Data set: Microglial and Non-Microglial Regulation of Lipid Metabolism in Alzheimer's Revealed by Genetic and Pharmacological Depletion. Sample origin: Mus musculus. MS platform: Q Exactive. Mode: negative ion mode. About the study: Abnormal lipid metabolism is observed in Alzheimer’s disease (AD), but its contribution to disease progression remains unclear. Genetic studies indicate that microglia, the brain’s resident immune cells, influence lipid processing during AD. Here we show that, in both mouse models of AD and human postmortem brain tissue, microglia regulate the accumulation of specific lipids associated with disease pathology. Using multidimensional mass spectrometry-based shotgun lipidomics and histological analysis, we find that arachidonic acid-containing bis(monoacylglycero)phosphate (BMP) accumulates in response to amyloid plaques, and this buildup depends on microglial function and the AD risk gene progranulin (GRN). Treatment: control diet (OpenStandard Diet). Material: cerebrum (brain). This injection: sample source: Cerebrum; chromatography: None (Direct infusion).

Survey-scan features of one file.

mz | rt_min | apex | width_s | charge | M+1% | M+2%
909.589 | 1.82 | 2.2e5 | 4 | 3 | 125 | -
794.544 | 1.82 | 2.2e5 | 3 | - | - | -
970.938 | 1.82 | 2.0e5 | 4 | - | - | -
591.182 | 1.82 | 1.9e5 | 4 | - | - | -
852.840 | 1.82 | 1.7e5 | 4 | - | - | -
625.318 | 1.82 | 1.7e5 | 5 | - | - | -
554.070 | 1.82 | 1.7e5 | 4 | - | - | -
669.346 | 1.82 | 1.7e5 | 4 | - | - | -
953.615 | 1.82 | 1.7e5 | 3 | 1 | 43 | -
568.967 | 1.82 | 1.6e5 | 3 | - | - | -
589.185 | 1.82 | 1.5e5 | 4 | - | - | -
973.781 | 1.82 | 1.5e5 | 4 | 1 | 84 | -
623.193 | 1.82 | 1.4e5 | 4 | - | - | -
906.633 | 1.82 | 1.3e5 | 4 | - | - | -
595.272 | 1.82 | 1.3e5 | 4 | - | - | -
972.831 | 1.82 | 1.3e5 | 5 | - | - | -
905.632 | 1.82 | 1.3e5 | 4 | - | - | -
713.370 | 1.82 | 1.3e5 | 4 | - | - | -
589.370 | 1.82 | 1.2e5 | 4 | - | - | -
768.528 | 1.82 | 1.2e5 | 4 | - | - | -
633.397 | 1.82 | 1.2e5 | 4 | - | - | -
949.657 | 1.82 | 1.1e5 | 2 | - | - | -
837.430 | 1.82 | 1.1e5 | 2 | - | - | -
762.505 | 1.82 | 1.0e5 | 5 | - | - | -
757.397 | 1.82 | 8.4e4 | 4 | - | - | -
599.526 | 1.82 | 8.3e4 | 4 | - | - | -
784.951 | 1.82 | 7.7e4 | 3 | - | - | -
592.947 | 1.83 | 2.8e6 | 4 | 1 | 5 | -
986.835 | 1.83 | 2.7e6 | 4 | 1 | 18 | -
642.943 | 1.83 | 2.7e6 | 3 | 1 | 5 | -
559.951 | 1.83 | 2.6e6 | 4 | - | - | -
692.940 | 1.83 | 2.5e6 | 3 | 1 | 5 | -
742.937 | 1.83 | 2.1e6 | 4 | 1 | 8 | -
678.432 | 1.83 | 2.0e6 | 4 | 1 | 34 | 7
775.932 | 1.83 | 1.9e6 | 3 | 1 | 15 | -
834.526 | 1.83 | 1.9e6 | 4 | 1 | 48 | 15
659.944 | 1.83 | 1.8e6 | 3 | 1 | 7 | -
725.936 | 1.83 | 1.8e6 | 4 | 1 | 20 | -
675.939 | 1.83 | 1.6e6 | 4 | 1 | 34 | -
825.929 | 1.83 | 1.5e6 | 4 | 1 | 16 | -
792.933 | 1.83 | 1.3e6 | 4 | - | - | -
625.942 | 1.83 | 1.3e6 | 3 | 1 | 60 | -
875.926 | 1.83 | 1.3e6 | 4 | 1 | 17 | -
709.941 | 1.83 | 1.3e6 | 4 | 1 | 9 | -
576.952 | 1.83 | 1.2e6 | 3 | - | - | -
842.930 | 1.83 | 1.1e6 | 4 | - | - | -
908.921 | 1.83 | 1.1e6 | 3 | 1 | 24 | 16
958.918 | 1.83 | 1.0e6 | 3 | 1 | 20 | 18
759.937 | 1.83 | 1.0e6 | 3 | 1 | 10 | -
808.928 | 1.83 | 1.0e6 | 4 | 1 | 77 | 12
892.926 | 1.83 | 9.4e5 | 4 | - | - | -
952.833 | 1.83 | 8.3e5 | 4 | 1 | 17 | -
758.930 | 1.83 | 8.2e5 | 3 | - | - | -
584.949 | 1.83 | 8.1e5 | 3 | - | - | -
643.445 | 1.83 | 7.6e5 | 4 | - | - | -
975.919 | 1.83 | 7.5e5 | 3 | 1 | 27 | -
567.948 | 1.83 | 7.2e5 | 4 | - | - | -
942.923 | 1.83 | 7.0e5 | 3 | - | - | -
885.547 | 1.83 | 7.0e5 | 4 | 1 | 63 | 17
667.942 | 1.83 | 7.0e5 | 3 | - | - | -
610.449 | 1.83 | 6.9e5 | 3 | - | - | -
593.448 | 1.83 | 6.9e5 | 3 | - | - | -
788.542 | 1.83 | 6.7e5 | 4 | 1 | 41 | 43
624.952 | 1.83 | 6.6e5 | 3 | - | - | -
941.917 | 1.83 | 6.6e5 | 3 | - | - | -
693.442 | 1.83 | 6.5e5 | 4 | - | - | -
886.842 | 1.83 | 6.4e5 | 4 | 1 | 19 | -
580.961 | 1.83 | 6.3e5 | 4 | - | - | -
920.844 | 1.83 | 6.2e5 | 4 | 1 | 15 | -
790.936 | 1.83 | 6.2e5 | 3 | 1 | 53 | -
708.934 | 1.83 | 6.1e5 | 4 | 2 | 50 | -
776.434 | 1.83 | 6.1e5 | 3 | - | - | -
690.942 | 1.83 | 5.9e5 | 3 | - | - | -
590.949 | 1.83 | 5.8e5 | 3 | 1 | 60 | -
778.513 | 1.83 | 5.8e5 | 4 | 1 | 30 | -
565.437 | 1.83 | 5.6e5 | 4 | - | - | -
660.446 | 1.83 | 5.5e5 | 4 | - | - | -
826.431 | 1.83 | 5.3e5 | 3 | - | - | -
676.440 | 1.83 | 5.1e5 | 4 | 2 | 108 | -
574.955 | 1.83 | 5.0e5 | 3 | 1 | 38 | -
680.954 | 1.83 | 5.0e5 | 3 | - | - | -
876.428 | 1.83 | 4.9e5 | 4 | - | - | -
693.468 | 1.83 | 4.9e5 | 3 | 1 | 40 | -
926.424 | 1.83 | 4.7e5 | 3 | - | - | -
558.953 | 1.83 | 4.6e5 | 4 | - | - | -
691.943 | 1.83 | 4.6e5 | 3 | - | - | -
767.935 | 1.83 | 4.5e5 | 4 | - | - | -
608.951 | 1.83 | 4.4e5 | 3 | 2 | 45 | -
890.929 | 1.83 | 4.1e5 | 4 | - | - | -
909.423 | 1.83 | 4.0e5 | 4 | 2 | 69 | -
956.920 | 1.83 | 4.0e5 | 4 | 1 | 44 | -
888.621 | 1.83 | 3.9e5 | 4 | 1 | 62 | -
700.937 | 1.83 | 3.9e5 | 4 | - | - | -
686.474 | 1.83 | 3.8e5 | 5 | 1 | 43 | -
626.443 | 1.83 | 3.7e5 | 4 | 1 | 61 | -
760.439 | 1.83 | 3.5e5 | 3 | - | - | -
856.927 | 1.83 | 3.5e5 | 4 | 1 | 53 | -
640.946 | 1.83 | 3.5e5 | 3 | - | - | -
684.942 | 1.83 | 3.3e5 | 4 | - | - | -
658.938 | 1.83 | 3.3e5 | 4 | - | - | -
600.944 | 1.83 | 3.3e5 | 4 | - | - | -
724.943 | 1.83 | 3.3e5 | 4 | - | - | -
990.922 | 1.83 | 3.3e5 | 3 | - | - | -
663.285 | 1.83 | 3.2e5 | 5 | 1 | 38 | -
823.451 | 1.83 | 3.2e5 | 4 | 1 | 41 | -
976.421 | 1.83 | 3.2e5 | 4 | 2 | 64 | -
843.432 | 1.83 | 3.2e5 | 4 | - | - | -
573.274 | 1.83 | 3.1e5 | 4 | - | - | -
824.934 | 1.83 | 3.1e5 | 4 | - | - | -
817.932 | 1.83 | 3.0e5 | 3 | - | - | -
883.923 | 1.83 | 3.0e5 | 3 | - | - | -
741.939 | 1.83 | 2.9e5 | 4 | 2 | 46 | -
974.914 | 1.83 | 2.8e5 | 4 | - | - | -
630.958 | 1.83 | 2.8e5 | 3 | - | - | -
658.948 | 1.83 | 2.8e5 | 3 | 2 | 41 | -
874.927 | 1.83 | 2.7e5 | 3 | - | - | -
756.934 | 1.83 | 2.6e5 | 4 | 1 | 39 | -
867.928 | 1.83 | 2.5e5 | 3 | - | - | -
581.292 | 1.83 | 2.4e5 | 4 | - | - | -
617.300 | 1.83 | 2.4e5 | 5 | - | - | -
780.948 | 1.83 | 2.4e5 | 4 | - | - | -
924.922 | 1.83 | 2.3e5 | 3 | - | - | -
601.950 | 1.83 | 2.3e5 | 4 | - | - | -
618.964 | 1.83 | 2.2e5 | 3 | - | - | -
618.446 | 1.83 | 2.2e5 | 3 | - | - | -
674.947 | 1.83 | 2.2e5 | 3 | - | - | -
786.849 | 1.83 | 2.1e5 | 4 | - | - | -
840.932 | 1.83 | 2.1e5 | 4 | - | - | -
576.446 | 1.83 | 2.1e5 | 4 | - | - | -
740.940 | 1.83 | 2.1e5 | 4 | - | - | -
733.933 | 1.83 | 2.1e5 | 3 | - | - | -
838.557 | 1.83 | 2.1e5 | 4 | - | - | -
551.954 | 1.83 | 2.1e5 | 4 | - | - | -
661.326 | 1.83 | 2.0e5 | 5 | 1 | 43 | -
950.919 | 1.83 | 2.0e5 | 3 | - | - | -
656.941 | 1.83 | 2.0e5 | 4 | - | - | -
678.906 | 1.83 | 2.0e5 | 4 | - | - | -
668.961 | 1.83 | 2.0e5 | 4 | - | - | -
857.515 | 1.83 | 1.9e5 | 3 | - | - | -
966.915 | 1.83 | 1.9e5 | 3 | 1 | 64 | -
728.903 | 1.83 | 1.9e5 | 3 | - | - | -
892.422 | 1.83 | 1.9e5 | 3 | - | - | -
867.477 | 1.83 | 1.9e5 | 5 | 1 | 72 | -
683.456 | 1.83 | 1.9e5 | 4 | - | - | -
983.916 | 1.83 | 1.8e5 | 3 | - | - | -
818.951 | 1.83 | 1.8e5 | 3 | - | - | -
585.451 | 1.83 | 1.8e5 | 4 | - | - | -
906.924 | 1.83 | 1.8e5 | 3 | - | - | -
786.526 | 1.83 | 1.8e5 | 4 | 1 | 79 | -
820.851 | 1.83 | 1.8e5 | 4 | - | - | -
806.931 | 1.83 | 1.8e5 | 3 | 1 | 80 | -
922.917 | 1.83 | 1.8e5 | 2 | - | - | -
880.942 | 1.83 | 1.8e5 | 4 | - | - | -
679.221 | 1.83 | 1.7e5 | 4 | - | - | -
940.924 | 1.83 | 1.7e5 | 3 | - | - | -
911.888 | 1.83 | 1.7e5 | 3 | - | - | -
635.196 | 1.83 | 1.7e5 | 4 | - | - | -
868.948 | 1.83 | 1.7e5 | 5 | - | - | -
842.426 | 1.83 | 1.7e5 | 3 | - | - | -
883.531 | 1.83 | 1.6e5 | 4 | - | - | -
768.954 | 1.83 | 1.6e5 | 3 | - | - | -
568.450 | 1.83 | 1.6e5 | 4 | - | - | -
699.451 | 1.83 | 1.5e5 | 4 | - | - | -
911.503 | 1.83 | 1.5e5 | 5 | - | - | -
927.441 | 1.83 | 1.5e5 | 4 | - | - | -
718.957 | 1.83 | 1.5e5 | 4 | - | - | -
635.448 | 1.83 | 1.4e5 | 4 | - | - | -
761.898 | 1.83 | 1.4e5 | 4 | - | - | -
730.952 | 1.83 | 1.4e5 | 3 | - | - | -
654.945 | 1.83 | 1.4e5 | 3 | - | - | -
622.956 | 1.83 | 1.4e5 | 3 | - | - | -
608.940 | 1.83 | 1.3e5 | 3 | - | - | -
881.558 | 1.83 | 1.3e5 | 4 | - | - | -
747.515 | 1.83 | 1.3e5 | 4 | - | - | -
723.247 | 1.83 | 1.3e5 | 4 | - | - | -
774.541 | 1.83 | 1.3e5 | 5 | - | - | -
918.945 | 1.83 | 1.3e5 | 3 | - | - | -
706.937 | 1.83 | 1.2e5 | 4 | - | - | -
571.495 | 1.83 | 1.2e5 | 4 | - | - | -
595.914 | 1.83 | 1.2e5 | 4 | - | - | -
788.974 | 1.83 | 1.2e5 | 4 | - | - | -
688.947 | 1.83 | 1.2e5 | 4 | - | - | -
954.924 | 1.83 | 1.2e5 | 4 | - | - | -
597.427 | 1.83 | 1.2e5 | 4 | - | - | -
843.565 | 1.83 | 1.2e5 | 4 | - | - | -
901.426 | 1.83 | 1.2e5 | 3 | - | - | -
684.956 | 1.83 | 1.2e5 | 4 | - | - | -
589.212 | 1.83 | 1.2e5 | 4 | - | - | -
936.935 | 1.83 | 1.2e5 | 4 | - | - | -
572.959 | 1.83 | 1.1e5 | 3 | - | - | -
585.435 | 1.83 | 1.1e5 | 4 | - | - | -
581.433 | 1.83 | 1.1e5 | 4 | - | - | -
944.885 | 1.83 | 1.1e5 | 3 | - | - | -
602.969 | 1.83 | 1.1e5 | 4 | - | - | -
552.271 | 1.83 | 1.1e5 | 4 | - | - | -
767.540 | 1.83 | 1.1e5 | 5 | - | - | -
941.803 | 1.83 | 1.1e5 | 4 | - | - | -
943.378 | 1.83 | 1.1e5 | 4 | - | - | -
692.444 | 1.83 | 1.1e5 | 4 | - | - | -
744.479 | 1.83 | 1.1e5 | 4 | - | - | -
